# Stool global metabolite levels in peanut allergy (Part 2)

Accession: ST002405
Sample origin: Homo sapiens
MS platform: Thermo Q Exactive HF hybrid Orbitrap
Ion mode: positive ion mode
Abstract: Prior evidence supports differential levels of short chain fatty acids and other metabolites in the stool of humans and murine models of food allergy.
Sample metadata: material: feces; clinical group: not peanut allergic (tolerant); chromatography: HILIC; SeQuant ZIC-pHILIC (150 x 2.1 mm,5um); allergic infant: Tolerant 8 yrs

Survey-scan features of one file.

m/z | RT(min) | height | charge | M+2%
234.1345 | 10.10 | 2.4e5 | - | -
361.1734 | 10.10 | 2.3e5 | - | -
197.0906 | 10.10 | 2.2e5 | - | -
267.1327 | 10.10 | 2.1e5 | - | -
306.1170 | 10.10 | 2.1e5 | - | -
262.1290 | 10.10 | 1.9e5 | - | -
247.1048 | 10.10 | 1.9e5 | - | -
260.1124 | 10.10 | 1.8e5 | - | -
230.1028 | 10.10 | 1.7e5 | - | -
277.0902 | 10.10 | 1.6e5 | - | -
200.0918 | 10.10 | 1.6e5 | - | -
123.0407 | 10.10 | 1.5e5 | - | -
272.0776 | 10.10 | 1.5e5 | - | -
201.1064 | 10.10 | 1.4e5 | - | -
292.1394 | 10.10 | 1.3e5 | - | -
221.0695 | 10.10 | 1.2e5 | - | -
275.1245 | 10.13 | 5.3e5 | - | -
130.1591 | 10.13 | 3.0e5 | - | -
291.1562 | 10.13 | 2.9e5 | - | -
248.1228 | 10.13 | 2.6e5 | - | -
160.2076 | 10.13 | 2.2e5 | - | -
307.1011 | 10.13 | 2.1e5 | - | -
264.1064 | 10.13 | 1.7e5 | - | -
171.1495 | 10.13 | 1.7e5 | - | -
188.0919 | 10.13 | 1.3e5 | - | -
257.1120 | 10.13 | 1.1e5 | - | -
317.1341 | 10.13 | 1.1e5 | - | -
225.1153 | 10.15 | 3.4e5 | - | -
130.0867 | 10.15 | 2.9e5 | - | -
343.1413 | 10.15 | 2.6e5 | - | -
127.0688 | 10.15 | 2.5e5 | - | -
304.1485 | 10.15 | 2.0e5 | - | -
282.1198 | 10.15 | 1.6e5 | - | -
230.1147 | 10.15 | 1.6e5 | - | -
311.1252 | 10.15 | 1.3e5 | - | -
219.0975 | 10.17 | 5.7e5 | - | -
158.0927 | 10.17 | 3.6e5 | - | -
275.1360 | 10.17 | 3.2e5 | - | -
311.1219 | 10.17 | 1.7e5 | - | -
156.0654 | 10.17 | 1.3e5 | - | -
